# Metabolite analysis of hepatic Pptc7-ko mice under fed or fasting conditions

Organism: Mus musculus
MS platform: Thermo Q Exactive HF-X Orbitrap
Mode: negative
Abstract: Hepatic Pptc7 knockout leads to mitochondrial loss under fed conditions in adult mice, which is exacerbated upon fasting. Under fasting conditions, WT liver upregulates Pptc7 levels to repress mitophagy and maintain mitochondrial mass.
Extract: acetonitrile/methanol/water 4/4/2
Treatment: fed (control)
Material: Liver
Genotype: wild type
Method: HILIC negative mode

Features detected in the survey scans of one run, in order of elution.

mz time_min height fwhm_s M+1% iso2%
141.0160 8.97 1.6e8 100 5 -
217.0025 9.01 4.1e7 60 7 1
238.0928 9.18 5.9e6 31 10 -
242.0514 9.23 5.4e7 20 7 -
296.1348 9.23 5.4e6 5 13 2
116.0706 9.24 4.3e7 6 6 1
146.0449 9.25 6.4e6 4 5 -
215.0322 9.26 6.4e7 18 - -
239.0769 9.26 2.7e7 15 9 -
217.0292 9.26 2.1e7 18 6 1
113.0234 9.28 3.4e7 15 6 -
71.0128 9.28 1.9e7 16 4 1
179.0553 9.29 5.1e7 16 7 1
143.0340 9.29 8.4e6 17 7 -
128.0343 9.30 2.1e7 4 5 1
119.0339 9.31 3.1e7 157 5 1
161.0446 9.32 1.7e7 17 - -
101.0234 9.35 1.6e7 18 5 -
180.0657 9.40 2.0e7 5 9 -
185.0212 9.40 1.0e7 4 5 1
187.0717 9.47 1.8e7 5 7 1
167.0202 9.57 1.6e7 5 5 1
146.9650 9.64 5.3e7 20 - -
226.9960 9.76 8.6e6 23 - -
254.0151 9.77 4.4e7 12 7 2
114.0550 9.77 1.8e7 5 6 -
236.0044 9.77 1.7e7 16 7 2
142.9976 9.77 1.3e7 26 6 1
181.0280 9.78 7.0e6 4 4 4
135.0289 9.79 6.2e6 8 4 -
514.6726 9.80 5.1e6 3 44 -
175.0240 9.83 5.7e8 6 7 -
115.0027 9.83 1.2e7 6 - -
238.0200 9.83 1.0e7 6 7 2
87.0077 9.88 2.1e7 6 - -
177.0279 9.88 6.8e6 6 - -
166.0284 9.90 5.7e6 4 4 3
172.9571 9.92 2.2e7 45 - -
232.9243 9.92 8.2e6 33 - -
146.9650 9.94 3.5e7 9 - -
280.0283 9.94 6.1e6 8 8 -
357.0888 9.95 5.1e6 4 12 4
245.0428 9.95 2.5e7 5 7 2
195.0503 9.98 9.6e7 11 7 1
235.9532 9.99 1.1e7 10 - -
313.9308 9.99 9.2e6 10 - -
366.0796 10.03 1.4e7 4 14 8
206.0098 10.08 5.7e6 9 6 7
123.9169 10.10 1.4e7 5 3 5
124.0313 10.10 8.3e6 6 - -
79.9563 10.12 4.3e7 6 - -
271.0038 10.12 1.0e7 6 5 11
124.0064 10.12 1.5e9 6 2 5
249.0218 10.12 1.1e8 5 4 9
499.0512 10.12 1.3e7 4 10 17
125.0057 10.12 1.1e7 6 - -
125.0033 10.12 4.9e6 6 - -
348.0869 10.17 6.0e7 4 13 4
175.0240 10.18 8.2e6 13 7 -
134.8936 10.18 7.6e6 6 - -
286.0600 10.20 1.5e8 5 9 4
572.0801 10.20 4.8e7 3 18 5
166.0171 10.20 3.5e7 5 4 5
116.9275 10.21 8.0e6 14 - -
383.1140 10.23 6.1e6 5 12 4
130.0500 10.29 6.4e6 4 5 -
348.0869 10.29 5.0e6 5 12 4
161.0447 10.31 1.0e7 5 6 1
664.1177 10.31 8.3e6 4 24 5
118.0500 10.33 2.8e7 5 5 1
88.0393 10.39 2.7e8 5 3 -
146.9650 10.39 4.4e7 12 - -
170.0426 10.39 5.7e6 5 6 -
184.0276 10.39 4.8e6 4 5 5
235.9532 10.40 1.9e7 25 - -
286.0601 10.44 2.0e7 7 8 4
320.0919 10.46 8.2e6 4 12 4
324.0934 10.46 6.3e6 4 12 3
145.0133 10.46 1.7e7 4 5 1
101.0233 10.46 9.8e6 10 5 -
154.9648 10.46 7.2e6 5 3 -
130.0612 10.47 1.1e7 4 4 -
313.9308 10.49 1.5e7 22 - -
232.9243 10.50 1.3e7 11 - -
208.9340 10.50 5.0e6 24 - -
382.0746 10.54 7.9e6 5 11 7
188.0557 10.56 4.8e7 4 8 1
403.5553 10.58 8.6e6 3 30 -
249.0547 10.58 7.3e6 5 9 5
125.0169 10.59 4.3e7 4 5 5
228.0807 10.59 8.4e6 4 10 5
98.0059 10.59 7.9e6 4 - -
193.0347 10.60 1.9e7 7 6 2
161.0446 10.60 1.3e7 5 6 -
99.0077 10.60 7.5e6 3 4 -
117.0183 10.61 3.1e8 7 5 1
174.0400 10.61 2.4e7 3 7 -
179.0553 10.61 2.1e7 5 7 1
73.0284 10.61 1.8e7 7 4 1
239.0769 10.61 1.6e7 5 8 2
147.0290 10.62 1.3e8 4 6 1
108.0114 10.62 2.0e7 5 2 5
82.9531 10.62 1.6e7 4 - -
84.9501 10.62 5.4e6 5 - -
288.1199 10.63 7.7e7 4 11 2
558.0644 10.63 6.5e7 3 17 3
135.0289 10.63 4.3e7 3 4 -
194.9052 10.63 2.4e7 3 - -
129.0183 10.63 1.8e7 4 5 -
273.0379 10.63 1.3e7 3 7 -
213.0069 10.63 6.9e6 3 - -
481.0498 10.63 5.5e6 2 14 -
251.0033 10.63 5.3e6 3 - -
173.0083 10.64 1.2e7 3 7 -
684.0513 10.64 7.1e6 3 25 -
389.5159 10.64 4.8e6 2 28 -
606.0746 10.65 2.2e8 4 20 5
302.5334 10.65 6.1e7 4 19 -
94.9796 10.65 9.8e6 32 - -
628.0562 10.65 5.9e6 3 19 -
138.9697 10.66 1.1e7 3 - -
613.1601 10.69 1.6e7 5 22 -
306.0763 10.71 1.8e9 5 11 4
272.0887 10.71 5.4e7 5 11 2
254.0778 10.71 6.1e6 5 10 -
145.0609 10.72 7.0e8 5 6 1
127.0503 10.72 3.4e7 5 5 2
128.0343 10.72 2.2e7 5 9 -
305.7280 10.72 1.4e7 4 10 -
328.0579 10.72 1.4e7 7 12 5
306.4190 10.72 1.1e7 4 9 -
288.0658 10.72 1.0e7 5 - -
766.1079 10.72 7.8e6 3 21 10
131.0340 10.72 5.3e6 3 8 -
146.0581 10.72 5.2e6 5 - -
382.5499 10.73 2.3e7 4 25 -
161.0445 10.75 5.8e6 4 - -
133.0132 10.78 6.5e8 6 5 1
115.0026 10.78 4.5e7 6 4 1
89.0233 10.78 1.9e7 41 - -
71.0127 10.78 5.6e6 6 - -
232.9242 10.79 8.8e6 6 - -
351.0566 10.82 6.7e7 2 13 3
236.9874 10.82 6.5e6 7 - -
282.0199 10.83 1.2e7 4 6 -
587.0294 10.83 7.7e6 4 17 6
131.0453 10.84 7.4e6 5 5 -
565.0477 10.86 2.6e8 4 17 5
74.0237 10.86 6.9e7 4 2 1
146.0449 10.88 6.1e8 5 5 1
102.0550 10.88 4.9e7 5 5 -
128.0343 10.88 4.3e7 5 5 -
247.0932 10.88 5.0e6 5 11 -
268.0494 10.88 5.0e6 4 9 -
104.0343 10.89 2.7e7 5 3 1
132.0293 10.91 1.0e8 5 5 1
540.0540 10.91 6.4e7 4 17 3
662.1020 10.91 3.4e7 4 23 5
355.0880 10.92 1.1e7 4 12 3
346.0555 10.96 3.6e8 4 11 2
693.1189 10.96 9.2e6 3 26 5
424.0331 10.97 5.8e7 4 14 3
333.0591 10.97 1.7e7 4 9 2
332.0304 10.97 1.4e7 3 20 -
502.0103 10.97 8.1e6 4 21 9
406.0222 10.97 7.5e6 4 16 -
235.9532 11.01 1.3e7 2 - -
154.0613 11.01 1.2e7 12 7 -
313.9308 11.01 5.7e6 2 - -
208.9340 11.01 5.6e6 3 - -
116.9275 11.03 5.2e6 18 - -
194.9052 11.03 3.5e7 6 - -
304.1148 11.03 7.3e6 4 11 -
195.9051 11.03 5.7e6 5 8 4
232.9243 11.05 4.2e7 6 - -
270.9252 11.05 1.3e7 5 - -
310.9018 11.05 1.0e7 9 - -
292.8913 11.05 8.7e6 9 - -
292.9457 11.05 6.7e6 5 - -
404.0509 11.05 6.2e6 3 13 -
252.9145 11.06 4.1e7 4 - -
629.1348 11.06 9.6e6 3 27 7
254.9109 11.06 5.0e6 4 - -
96.9591 11.06 4.9e8 4 0 5
174.9366 11.06 1.4e8 3 - -
176.9328 11.06 9.6e6 3 - -
175.9361 11.06 8.2e6 3 21 4
233.9238 11.06 5.6e6 8 12 9
194.9267 11.07 2.2e7 3 - -
289.0676 11.09 8.9e6 4 11 -
175.0240 11.10 3.1e7 3 7 1
160.0606 11.11 5.2e7 4 6 1
235.9532 11.11 1.2e7 3 - -
208.9340 11.12 5.1e6 4 - -
203.0667 11.13 9.6e6 5 7 -
112.9362 11.15 2.2e8 3 - -
114.9320 11.15 2.0e7 3 - -
478.9829 11.15 1.5e7 4 18 8
323.0283 11.16 2.9e8 4 10 2
401.0056 11.16 8.5e7 4 13 2
647.0643 11.16 9.6e6 3 18 5
382.9951 11.16 8.8e6 4 13 -
422.9535 11.17 5.9e6 3 22 -
494.9876 11.18 1.1e7 3 14 -
435.0207 11.18 7.9e6 3 16 -
188.9619 11.19 2.0e8 4 1 3
110.9842 11.19 1.1e8 4 1 1
78.9580 11.19 7.2e7 4 - -
282.9443 11.19 6.8e7 3 - -
266.9397 11.19 6.1e7 5 - -
342.9110 11.19 3.6e7 3 9 19
222.9773 11.19 2.1e7 3 2 -
210.9099 11.19 1.6e7 4 - -
362.9276 11.19 9.9e6 5 14 11
189.9613 11.19 9.6e6 4 - -
264.9338 11.19 8.2e6 3 - -
326.9063 11.19 7.6e6 5 15 10
267.9390 11.19 6.0e6 4 20 -
420.8885 11.19 5.6e6 3 17 18
284.9499 11.19 5.6e6 4 - -
386.0332 11.20 1.3e7 4 12 7
288.8877 11.20 1.1e7 4 - -
579.0271 11.21 5.9e7 4 17 5
289.0097 11.21 3.4e7 4 18 -
402.9944 11.21 1.1e7 4 11 -
300.0006 11.21 8.6e6 4 7 -
426.0222 11.24 6.5e7 4 12 3
503.9994 11.24 1.2e7 4 17 5
82.9531 11.25 1.9e7 29 - -
88.9870 11.25 8.9e6 6 3 -
220.1185 11.26 5.3e6 5 9 -
425.0170 11.27 8.5e6 4 - -
347.0396 11.27 3.9e7 4 10 2
171.0056 11.29 5.1e8 5 3 1
343.0198 11.29 9.7e7 3 7 3
402.9866 11.29 6.0e7 3 9 3
270.9315 11.29 1.9e7 5 - -
384.9762 11.29 1.3e7 3 9 -
348.9086 11.29 7.6e6 4 20 4
248.9834 11.30 2.0e8 5 2 4
212.9620 11.30 5.4e7 5 2 3
366.9653 11.30 1.9e7 3 9 -
444.9428 11.30 1.2e7 3 15 6
426.9320 11.30 1.2e7 3 12 -
230.9727 11.30 1.1e7 5 - -
249.9830 11.30 7.2e6 5 - -
326.9609 11.31 3.6e7 6 - -
371.5379 11.31 8.0e6 4 24 -
96.9686 11.31 4.8e6 7 - -
191.0190 11.32 5.0e7 6 7 1
146.0449 11.32 1.2e7 6 6 -
386.0620 11.32 7.7e6 3 7 -
344.9713 11.32 6.3e6 6 9 -
406.0015 11.32 5.4e6 3 - -
422.9488 11.32 4.9e6 6 13 11
229.0114 11.34 1.9e7 4 6 2
604.0700 11.34 6.8e6 4 20 5
214.0481 11.35 1.7e8 4 6 1
388.0137 11.36 5.2e6 4 13 6
235.9532 11.38 2.2e7 15 - -
208.9340 11.45 1.0e7 14 - -
505.9883 11.45 8.1e6 6 10 3
217.0025 11.45 5.3e6 19 - -
94.9796 11.48 1.3e7 58 - -
445.0530 11.49 1.7e7 4 13 3
259.0222 11.51 1.2e7 4 7 2
313.9308 11.52 1.9e7 13 - -
310.9019 11.52 1.2e7 13 - -
292.8914 11.52 9.4e6 13 - -
370.8685 11.52 8.7e6 12 25 18
391.9082 11.52 6.0e6 12 23 16
146.9650 11.53 8.4e6 7 - -
289.0329 11.56 2.2e7 5 7 2
322.0444 11.58 1.4e7 4 10 -
367.0100 11.58 5.1e6 4 10 -
362.0507 11.59 7.7e7 3 10 2
166.9743 11.59 2.0e7 2 3 -
440.0279 11.59 1.9e7 2 13 4
244.9522 11.59 1.6e7 2 - -
535.0844 11.59 1.3e7 3 34 -
422.0875 11.59 1.1e7 2 16 3
88.9870 11.59 5.4e6 3 - -
312.8909 11.60 2.0e7 5 - -
330.9015 11.60 1.7e7 5 15 -
390.8682 11.60 5.2e6 5 20 -
408.8787 11.60 5.0e6 5 23 8
96.9686 11.62 1.6e8 7 0 1
174.9462 11.62 1.4e8 9 0 4
252.9240 11.62 6.4e7 9 - -
78.9580 11.62 5.9e7 8 - -
234.9134 11.62 4.0e7 9 - -
194.9458 11.62 2.0e7 4 - -
275.1248 11.62 9.6e6 5 11 -
176.9352 11.62 7.4e6 4 - -
178.9719 11.62 6.5e6 10 - -
314.8798 11.63 1.9e7 4 - -
254.9130 11.63 1.9e7 5 - -
374.8463 11.63 1.1e7 4 18 9
175.9457 11.63 7.0e6 9 - -
253.9235 11.63 6.9e6 9 17 4
196.8942 11.64 6.6e6 8 - -
274.8721 11.64 5.0e6 8 - -
316.1164 11.66 9.8e7 5 11 2
354.0723 11.66 3.4e7 5 8 2
432.0494 11.66 1.0e7 5 12 2
242.0796 11.67 8.6e7 5 8 1
191.0191 11.67 5.2e7 11 8 -
319.0908 11.67 5.1e6 5 8 -
195.0503 11.68 5.1e6 6 6 -
133.0133 11.69 7.0e7 13 5 1
88.9870 11.69 8.9e6 5 - -
84.9501 11.70 6.8e6 13 - -
194.9052 11.71 2.3e7 12 - -
348.9120 11.71 5.3e6 4 16 -
408.8787 11.71 5.2e6 4 20 12
390.8683 11.72 5.5e6 4 19 11
189.0510 11.72 5.1e6 5 7 -
208.9341 11.75 6.6e6 5 - -
232.9243 11.76 2.3e7 10 - -
259.0222 11.76 1.9e7 4 7 2
310.9019 11.76 8.6e6 7 - -
292.8914 11.76 6.7e6 7 - -
370.8685 11.76 4.9e6 6 29 12
235.9532 11.77 1.6e7 5 - -
313.9308 11.77 1.1e7 4 - -
146.9650 11.79 6.7e6 4 - -
333.0283 11.81 7.0e6 4 25 -
172.9571 11.82 6.2e7 10 - -
611.1449 11.82 5.9e7 4 24 11
232.9787 11.82 1.1e7 10 - -
154.9466 11.82 8.5e6 11 - -
174.9534 11.82 4.9e6 10 - -
305.0686 11.83 9.1e7 5 26 -
306.0659 11.83 7.4e6 4 23 -
173.9567 11.83 6.4e6 11 13 4
649.1007 11.85 1.3e7 5 26 19
324.0465 11.86 1.4e7 3 23 -
343.0243 11.86 6.2e6 3 23 -
162.9390 11.87 6.2e6 5 - -
154.0615 11.94 7.6e6 9 8 -
156.9900 11.98 6.2e8 12 4 7
352.9447 11.98 4.6e7 6 9 21
254.9676 11.98 3.0e7 9 7 15
450.9218 11.98 2.6e7 6 11 28
548.8989 11.98 8.6e6 6 14 35
159.9643 11.98 6.3e6 8 3 -
336.9709 11.99 8.9e6 13 10 14
434.9477 11.99 7.7e6 9 12 19
142.9743 11.99 6.2e6 11 4 8
238.9936 12.12 1.2e7 12 - -
320.9968 12.14 1.4e7 9 9 8
402.9997 12.14 7.1e6 7 11 8
143.9903 12.14 5.5e6 12 3 -
141.0160 12.17 6.0e8 11 5 1
124.0006 12.17 6.1e6 10 5 -
223.0195 12.18 4.9e7 8 7 1
305.0229 12.18 2.6e7 7 9 2
387.0259 12.18 1.0e7 6 11 2
127.0003 12.18 5.7e6 11 - -
140.0109 12.89 1.5e7 5 - -
235.9531 14.26 1.9e7 548 - -
242.0794 14.28 1.4e7 6 7 1
168.0422 14.28 9.0e6 6 4 -
313.9307 14.95 2.3e7 527 - -
391.9080 14.95 1.0e7 501 - -
292.8913 15.80 3.5e7 480 - -
154.9466 15.80 1.7e7 534 - -
173.9566 15.80 1.5e7 531 - -
430.8351 15.81 1.2e7 389 - -
371.8679 16.58 8.9e6 423 - -
310.9018 16.65 5.1e7 471 - -
370.8685 16.65 3.5e7 456 - -
233.9237 16.65 1.4e7 501 - -
311.9013 16.65 1.0e7 457 - -
372.8648 16.65 6.3e6 397 - -
286.9117 16.66 5.7e6 474 - -
508.8124 16.72 7.9e6 336 35 -
208.9340 17.11 1.1e7 485 - -
174.9538 17.11 1.0e7 533 - -
234.9212 17.11 1.0e7 500 - -
293.8908 17.11 7.0e6 450 - -
312.8983 17.12 7.2e6 453 - -
145.0973 17.31 8.4e6 9 7 -
172.9571 17.38 1.4e8 530 - -
232.9243 17.38 9.3e7 501 - -
232.9785 17.62 2.7e7 522 - -
292.9456 17.62 1.4e7 493 - -
155.0008 18.12 1.7e8 553 - -
156.0004 18.12 9.0e6 540 - -
156.9975 18.80 6.5e6 542 - -
94.9795 19.68 2.6e7 529 - -
172.9571 22.11 5.4e7 56 - -
154.9465 22.11 1.0e7 56 - -
232.9784 22.11 7.2e6 56 - -
371.8680 22.12 1.4e7 21 - -
430.8353 22.12 1.1e7 17 - -
173.9567 22.14 5.6e6 56 15 -
311.9014 22.15 4.0e7 23 - -
293.8909 22.15 3.2e7 23 - -
234.9213 22.15 3.1e7 28 - -
